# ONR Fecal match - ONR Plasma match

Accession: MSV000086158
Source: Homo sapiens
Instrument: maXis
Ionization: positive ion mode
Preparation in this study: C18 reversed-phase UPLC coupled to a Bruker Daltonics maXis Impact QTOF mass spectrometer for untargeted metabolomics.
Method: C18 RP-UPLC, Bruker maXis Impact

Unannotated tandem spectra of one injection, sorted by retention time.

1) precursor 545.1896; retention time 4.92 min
mz <- c(545.188, 512.213, 511.210, 510.215, 509.215, 474.234, 473.236, 345.188, 333.099, 327.183, 271.110)
intensity <- c(1000, 7, 46, 34, 124, 11, 15, 6, 5, 7, 7)

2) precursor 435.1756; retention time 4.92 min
mz <- c(435.175, 418.253, 400.205, 399.201, 290.207, 241.102)
intensity <- c(1000, 7, 22, 83, 9, 6)

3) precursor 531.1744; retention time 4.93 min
mz <- c(531.172, 497.204, 495.197, 459.223, 388.264, 300.915)
intensity <- c(1000, 28, 115, 35, 32, 25)

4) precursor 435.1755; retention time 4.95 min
mz <- c(435.176, 405.164, 400.207, 399.197, 314.164, 292.226, 290.221, 241.105, 223.088)
intensity <- c(1000, 7, 14, 83, 6, 5, 6, 6, 6)

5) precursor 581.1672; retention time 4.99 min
mz <- c(581.168, 578.331, 547.187, 545.193, 509.210, 268.913, 237.112)
intensity <- c(1000, 22, 63, 49, 26, 27, 24)

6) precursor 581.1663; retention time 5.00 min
mz <- c(581.166, 549.187, 548.190, 547.180, 546.192, 545.190, 510.216, 509.216, 473.242, 363.158)
intensity <- c(1000, 18, 30, 53, 40, 116, 15, 14, 21, 16)

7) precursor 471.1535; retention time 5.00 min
mz <- c(471.152, 469.309, 468.294, 437.177, 435.181, 164.919, 137.062)
intensity <- c(1000, 29, 28, 37, 55, 45, 33)

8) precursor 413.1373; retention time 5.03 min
mz <- c(253.195, 214.169, 213.162, 198.137, 197.131, 183.116, 171.114, 169.101, 160.950, 159.116, 157.100, 144.933, 142.937)
intensity <- c(125, 20, 66, 25, 43, 20, 44, 23, 25, 33, 34, 29, 1000)

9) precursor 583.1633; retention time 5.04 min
mz <- c(583.164, 581.166, 547.187, 546.197, 545.190, 244.904, 164.917)
intensity <- c(858, 1000, 66, 22, 95, 24, 20)

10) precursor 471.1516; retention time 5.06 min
mz <- c(471.151, 438.174, 437.174, 436.175, 435.174, 399.201, 290.209, 169.084, 164.919, 142.935)
intensity <- c(1000, 7, 36, 16, 85, 9, 7, 5, 57, 11)

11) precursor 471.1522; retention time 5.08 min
mz <- c(471.152, 437.175, 436.179, 435.175, 399.201, 285.131, 216.120, 164.919)
intensity <- c(1000, 25, 24, 112, 13, 7, 6, 10)

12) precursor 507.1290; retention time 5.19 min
mz <- c(507.129, 475.150, 474.152, 473.149, 472.155, 471.151, 445.149, 435.183, 363.151)
intensity <- c(1000, 11, 8, 55, 14, 109, 7, 13, 12)

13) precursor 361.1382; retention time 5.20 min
mz <- c(361.139, 346.234, 325.163, 266.884, 259.131, 229.069)
intensity <- c(1000, 36, 108, 36, 40, 41)

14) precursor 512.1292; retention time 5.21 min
mz <- c(512.129, 510.301, 510.258, 510.128, 509.128, 475.143, 474.154, 473.151, 471.153, 445.157)
intensity <- c(117, 22, 34, 395, 1000, 22, 22, 122, 52, 26)

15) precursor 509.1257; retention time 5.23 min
mz <- c(509.126, 507.129, 473.149, 472.157, 471.150, 445.155, 427.144, 360.252, 213.971, 195.960, 194.924, 172.941)
intensity <- c(1000, 911, 68, 25, 107, 29, 25, 31, 30, 43, 25, 30)

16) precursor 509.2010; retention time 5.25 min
mz <- c(507.333, 507.192, 507.130, 506.329, 473.145, 471.157, 445.161, 409.135, 360.250, 347.191, 154.932, 136.919)
intensity <- c(54, 61, 1000, 99, 59, 85, 78, 75, 89, 71, 59, 60)

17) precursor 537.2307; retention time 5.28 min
mz <- c(535.290, 377.268, 360.259, 359.257, 195.960, 172.941, 164.922)
intensity <- c(267, 57, 451, 1000, 81, 73, 49)

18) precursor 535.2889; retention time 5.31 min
mz <- c(504.257, 361.266, 360.255, 359.256, 210.115, 199.019, 136.924)
intensity <- c(80, 146, 208, 1000, 55, 114, 92)

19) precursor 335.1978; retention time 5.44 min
mz <- c(335.197, 246.154, 243.139, 232.136, 231.130, 229.115, 228.141, 219.140, 106.071, 105.069)
intensity <- c(425, 45, 282, 44, 123, 50, 88, 84, 64, 1000)

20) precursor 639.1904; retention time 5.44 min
mz <- c(639.189, 637.194, 603.213, 602.216, 601.211, 566.241, 565.228, 331.147)
intensity <- c(1000, 995, 69, 41, 144, 40, 37, 31)

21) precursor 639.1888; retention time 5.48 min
mz <- c(639.191, 637.192, 603.203, 602.233, 601.217, 566.236)
intensity <- c(843, 1000, 81, 55, 136, 53)

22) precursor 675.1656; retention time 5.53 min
mz <- c(675.163, 673.169, 639.189)
intensity <- c(1000, 859, 79)

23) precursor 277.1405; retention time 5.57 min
mz <- c(277.141, 220.055, 219.055, 202.048, 201.046, 173.052, 163.147, 84.959)
intensity <- c(97, 69, 342, 107, 1000, 70, 50, 69)

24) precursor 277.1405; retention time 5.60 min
mz <- c(277.139, 220.062, 219.056, 202.044, 201.044, 173.049, 171.035)
intensity <- c(125, 53, 407, 95, 1000, 136, 52)

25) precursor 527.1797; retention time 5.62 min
mz <- c(527.180, 522.269, 493.208, 492.202, 491.203, 486.250, 455.224, 327.176, 309.162)
intensity <- c(1000, 22, 45, 33, 106, 22, 16, 21, 16)

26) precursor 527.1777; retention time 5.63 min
mz <- c(527.178, 525.309, 525.260, 499.169, 493.201, 492.204, 491.205, 455.223, 333.110, 309.169, 140.063)
intensity <- c(1000, 11, 13, 11, 31, 44, 90, 25, 12, 11, 10)

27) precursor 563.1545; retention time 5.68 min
mz <- c(563.154, 529.175, 527.177, 491.202, 419.180, 289.117)
intensity <- c(1000, 54, 59, 19, 17, 16)

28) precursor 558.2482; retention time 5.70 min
mz <- c(473.184, 439.312, 438.293, 209.118, 142.937)
intensity <- c(153, 260, 322, 171, 1000)

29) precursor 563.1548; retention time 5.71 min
mz <- c(563.155, 561.312, 531.165, 530.176, 529.174, 528.176, 527.178, 527.118, 491.202, 455.230, 381.171, 369.087, 363.160, 345.145, 341.154, 327.174)
intensity <- c(1000, 8, 10, 22, 73, 27, 121, 8, 40, 8, 9, 11, 12, 14, 8, 11)

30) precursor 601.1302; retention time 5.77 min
mz <- c(601.129, 599.133, 567.156, 566.173, 565.158, 564.163, 563.155, 529.178, 365.156, 299.138)
intensity <- c(1000, 790, 23, 25, 59, 24, 75, 18, 21, 31)

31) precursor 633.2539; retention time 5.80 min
mz <- c(633.256, 429.168, 427.150, 411.152, 327.136, 317.108, 301.121, 300.141, 299.138, 286.128, 285.123, 283.106, 271.139, 255.116, 243.111, 231.111, 215.077, 205.099, 189.102, 99.987)
intensity <- c(629, 132, 109, 108, 181, 92, 66, 196, 1000, 85, 57, 59, 60, 99, 48, 48, 58, 68, 54, 52)

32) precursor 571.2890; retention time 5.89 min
mz <- c(571.288, 569.299, 569.246, 285.129)
intensity <- c(1000, 42, 55, 55)

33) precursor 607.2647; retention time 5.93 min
mz <- c(607.263, 548.229, 546.231, 494.286, 488.260, 200.950)
intensity <- c(1000, 111, 165, 167, 79, 58)

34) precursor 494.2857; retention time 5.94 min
mz <- c(494.284, 491.115, 476.270, 107.082)
intensity <- c(1000, 136, 38, 35)

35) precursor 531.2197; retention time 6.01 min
mz <- c(531.221, 529.086, 528.097, 485.215, 384.838, 357.185, 356.193, 355.189, 310.188, 309.182, 199.022)
intensity <- c(1000, 107, 36, 97, 34, 35, 158, 866, 92, 379, 78)

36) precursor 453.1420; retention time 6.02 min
mz <- c(453.142, 451.214, 419.155, 417.159, 229.080, 135.078, 107.047)
intensity <- c(1000, 23, 23, 84, 32, 55, 21)

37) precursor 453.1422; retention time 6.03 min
mz <- c(453.142, 419.158, 417.165, 227.081)
intensity <- c(1000, 89, 150, 52)

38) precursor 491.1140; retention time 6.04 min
mz <- c(491.114, 489.118, 455.138, 454.150, 453.141, 417.174)
intensity <- c(1000, 896, 63, 31, 61, 40)

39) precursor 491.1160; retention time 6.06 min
mz <- c(491.115, 489.332, 489.118, 455.134, 454.145, 453.141, 417.168)
intensity <- c(859, 23, 1000, 36, 27, 56, 24)

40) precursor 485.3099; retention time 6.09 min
mz <- c(485.311, 483.293)
intensity <- c(1000, 94)

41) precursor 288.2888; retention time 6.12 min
mz <- c(288.289, 270.278, 202.055, 201.053, 173.057, 171.044, 148.899, 143.047, 135.040, 115.055, 106.080, 102.092, 70.065)
intensity <- c(1000, 160, 91, 458, 73, 104, 83, 77, 99, 114, 82, 55, 65)

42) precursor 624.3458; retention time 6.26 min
mz <- c(622.029, 558.017, 540.006, 477.990, 475.994, 455.983, 393.970, 255.209)
intensity <- c(1000, 36, 112, 49, 25, 23, 25, 54)

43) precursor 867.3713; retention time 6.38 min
mz <- c(456.170, 455.170, 454.171, 453.166, 438.200, 437.195)
intensity <- c(27, 163, 318, 1000, 24, 95)

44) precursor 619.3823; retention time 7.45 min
mz <- c(602.025, 558.020, 541.007, 540.007, 495.998, 477.988, 475.997, 457.995, 455.988, 439.323, 415.973, 414.974, 413.978, 393.972, 391.977, 373.962, 353.956, 351.962, 349.961, 333.947, 331.953, 311.950, 290.925, 289.941, 281.226, 269.938, 253.194, 125.990)
intensity <- c(43, 355, 114, 1000, 46, 400, 194, 52, 177, 77, 93, 36, 113, 176, 51, 52, 44, 94, 38, 77, 111, 49, 40, 75, 41, 45, 49, 39)

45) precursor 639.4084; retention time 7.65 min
mz <- c(639.407, 637.385)
intensity <- c(1000, 49)

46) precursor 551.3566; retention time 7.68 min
mz <- c(551.353, 549.377, 345.244, 315.187)
intensity <- c(1000, 31, 43, 28)

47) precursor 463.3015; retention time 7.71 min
mz <- c(463.304, 345.237, 344.225, 343.219, 205.104, 166.092, 165.090, 137.095, 133.098, 97.067, 80.946)
intensity <- c(1000, 110, 45, 76, 47, 43, 287, 43, 47, 46, 42)

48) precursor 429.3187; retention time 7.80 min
mz <- c(429.319, 311.292, 187.056)
intensity <- c(1000, 132, 31)

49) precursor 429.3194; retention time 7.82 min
mz <- c(429.318, 343.217, 311.294, 187.055)
intensity <- c(1000, 40, 118, 50)

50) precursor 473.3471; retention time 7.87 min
mz <- c(473.344, 471.313, 345.232)
intensity <- c(1000, 32, 28)

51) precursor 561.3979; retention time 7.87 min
mz <- c(561.397, 559.399, 317.201, 315.195, 293.207)
intensity <- c(1000, 164, 52, 56, 42)
